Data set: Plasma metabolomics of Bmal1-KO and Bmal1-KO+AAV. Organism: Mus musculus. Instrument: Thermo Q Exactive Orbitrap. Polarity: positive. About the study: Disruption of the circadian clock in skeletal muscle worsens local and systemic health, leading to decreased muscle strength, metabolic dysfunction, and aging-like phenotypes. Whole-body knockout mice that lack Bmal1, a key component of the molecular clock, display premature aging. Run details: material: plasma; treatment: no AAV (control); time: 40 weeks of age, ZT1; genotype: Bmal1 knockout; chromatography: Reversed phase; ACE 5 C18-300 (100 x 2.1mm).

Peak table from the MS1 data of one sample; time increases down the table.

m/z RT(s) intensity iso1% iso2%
138.973 56 1.5e5 - -
139.075 56 1.1e5 - -
163.060 56 1.1e5 - -
197.052 56 1.1e5 - -
214.013 56 1.0e5 - -
280.994 56 9.6e4 - -
319.003 56 9.6e4 - -
254.148 56 3.2e5 - -
90.526 56 2.0e5 - -
228.021 56 1.6e5 - -
93.074 56 1.4e5 - -
200.031 56 1.1e5 - -
227.990 56 9.7e4 - -
192.014 57 5.5e5 - -
206.039 57 4.4e5 - -
157.077 57 4.3e5 - -
158.961 57 3.8e5 - -
212.017 57 3.2e5 - -
145.049 57 2.5e5 - -
130.966 57 1.7e5 - -
155.055 57 1.1e5 - -
285.127 57 7.0e5 - -
182.985 57 5.9e5 - -
261.045 57 4.5e5 - -
149.940 57 3.2e5 - -
307.109 57 2.9e5 - -
106.086 57 2.6e5 - -
184.985 57 2.6e5 - -
173.051 57 1.7e5 - -
222.013 57 1.6e5 - -
392.114 57 1.1e5 - -
141.127 57 9.9e4 - -
269.975 57 9.6e4 - -
116.046 57 9.4e4 - -
119.016 57 4.9e5 - -
361.018 57 4.0e5 - -
255.037 57 3.1e5 - -
87.079 57 2.9e5 - -
79.018 57 2.6e5 - -
277.019 57 1.9e5 - -
152.021 57 1.8e5 - -
159.138 57 1.6e5 - -
158.002 57 1.5e5 - -
113.024 57 1.1e5 - -
418.977 57 1.0e5 - -
405.946 57 9.7e4 - -
448.123 57 2.1e5 - -
376.992 57 1.3e5 - -
470.106 57 1.3e5 - -
359.043 57 7.8e5 - -
72.056 57 4.1e5 - -
375.017 57 3.7e5 - -
163.111 57 2.9e5 - -
355.011 57 2.8e5 - -
468.130 57 2.6e5 - -
389.972 57 2.5e5 - -
113.060 57 1.8e5 - -
115.050 57 1.8e5 - -
157.083 57 1.7e5 - -
490.110 57 1.3e5 - -
417.000 57 1.1e5 - -
367.990 57 5.1e5 - -
266.164 57 4.6e5 - -
223.063 57 1.4e5 - -
103.076 57 1.4e5 - -
252.174 58 1.6e5 - -
128.070 58 1.2e5 - -
84.081 58 6.1e5 - -
631.124 58 2.3e5 - -
651.131 58 2.0e5 - -
446.147 58 1.4e5 - -
245.135 58 7.5e5 - -
189.134 58 3.7e5 - -
276.118 58 2.6e5 - -
424.166 58 8.0e5 - -
645.124 58 3.7e5 - -
117.055 58 2.5e5 - -
231.145 58 2.3e5 - -
141.090 58 1.7e5 - -
117.085 58 7.0e5 - -
609.146 58 5.1e5 - -
115.064 58 4.5e5 - -
191.102 58 4.4e5 - -
660.080 58 1.7e5 - -
372.102 58 1.5e5 - -
157.046 58 1.5e5 - -
130.008 58 1.5e5 - -
143.081 59 3.9e5 - -
83.061 59 3.2e5 - -
406.154 59 2.7e5 - -
199.169 59 2.0e5 - -
221.153 59 3.9e5 - -
130.086 59 3.4e5 - -
279.119 59 3.3e5 - -
901.233 59 3.0e5 - -
349.015 59 2.2e5 - -
931.189 59 1.7e5 - -
294.233 59 1.8e5 - -
258.110 59 1.8e5 - -
158.037 59 1.5e5 - -
921.237 59 2.4e5 - -
297.107 59 1.9e5 - -
86.060 59 1.8e5 - -
347.016 59 4.6e5 - -
639.104 59 3.9e5 - -
248.096 59 3.4e5 - -
638.097 59 3.1e5 - -
141.091 59 2.0e5 - -
123.594 59 1.9e5 - -
70.013 60 9.7e4 - -
930.185 60 3.3e5 - -
161.063 60 8.4e5 - -
279.191 60 2.1e5 - -
184.094 60 1.9e5 - -
171.137 60 1.8e5 - -
73.400 60 9.9e4 - -
647.099 60 2.5e5 - -
173.091 60 4.5e5 - -
146.044 60 4.0e5 - -
357.007 60 2.6e5 - -
102.051 60 1.9e5 - -
88.039 60 5.7e5 - -
355.012 60 4.7e5 - -
146.081 60 2.8e5 - -
103.039 61 6.3e5 - -
85.029 61 2.9e5 - -
116.053 61 2.3e5 - -
139.112 61 2.9e5 - -
623.133 61 2.3e5 - -
157.060 61 9.2e5 - -
127.050 61 6.4e5 - -
166.026 61 3.2e5 - -
115.112 61 2.5e5 - -
169.122 61 1.7e5 - -
70.013 61 1.6e5 - -
159.065 61 1.5e5 - -
111.044 61 1.4e5 - -
116.107 61 1.0e5 - -
143.031 62 7.1e5 - -
134.044 62 5.8e5 - -
196.063 62 3.9e5 - -
359.005 62 2.1e5 - -
218.045 62 1.8e5 - -
263.087 62 1.6e5 - -
132.056 62 1.5e5 - -
86.060 62 1.4e5 - -
176.055 62 2.9e5 - -
149.023 62 1.8e5 - -
220.181 62 1.7e5 - -
292.574 62 1.3e5 - -
168.032 62 1.2e5 - -
109.101 62 2.3e5 - -
223.063 62 1.4e5 - -
102.051 62 1.3e5 - -
70.065 62 9.7e4 - -
205.081 63 5.4e5 - -
156.076 63 1.8e5 - -
88.076 63 1.0e5 - -
174.012 63 2.0e5 - -
117.091 63 1.9e5 - -
140.961 63 9.8e4 - -
292.963 63 8.5e5 14 -
143.081 63 7.0e5 - -
191.102 63 2.0e5 - -
158.037 63 1.3e5 - -
145.097 63 1.3e5 - -
175.031 63 6.7e5 14 -
217.106 63 2.9e5 - -
132.102 63 5.9e5 - -
371.099 63 3.7e5 - -
121.065 63 2.9e5 - -
153.091 63 2.2e5 - -
159.138 63 1.6e5 - -
134.081 63 1.2e5 - -
183.080 63 1.2e5 - -
207.174 63 9.9e4 - -
121.101 63 9.5e4 - -
215.149 64 4.7e5 - -
350.015 64 2.8e5 - -
127.075 64 1.7e5 - -
153.054 64 1.3e5 - -
192.032 64 4.0e5 7 -
129.065 64 2.6e5 - -
137.059 64 1.4e5 - -
261.094 64 1.4e5 - -
183.101 64 1.4e5 - -
167.106 64 1.3e5 - -
185.080 64 1.1e5 - -
171.160 64 1.1e5 - -
148.039 64 9.5e4 - -
137.071 64 2.1e5 - -
188.175 64 1.2e5 - -
175.511 64 1.5e5 - -
79.018 64 4.6e5 - -
178.090 64 3.4e5 - -
372.101 65 1.2e5 - -
220.181 65 1.6e5 - -
113.071 65 1.5e5 - -
253.179 65 1.3e5 - -
113.023 65 9.4e4 - -
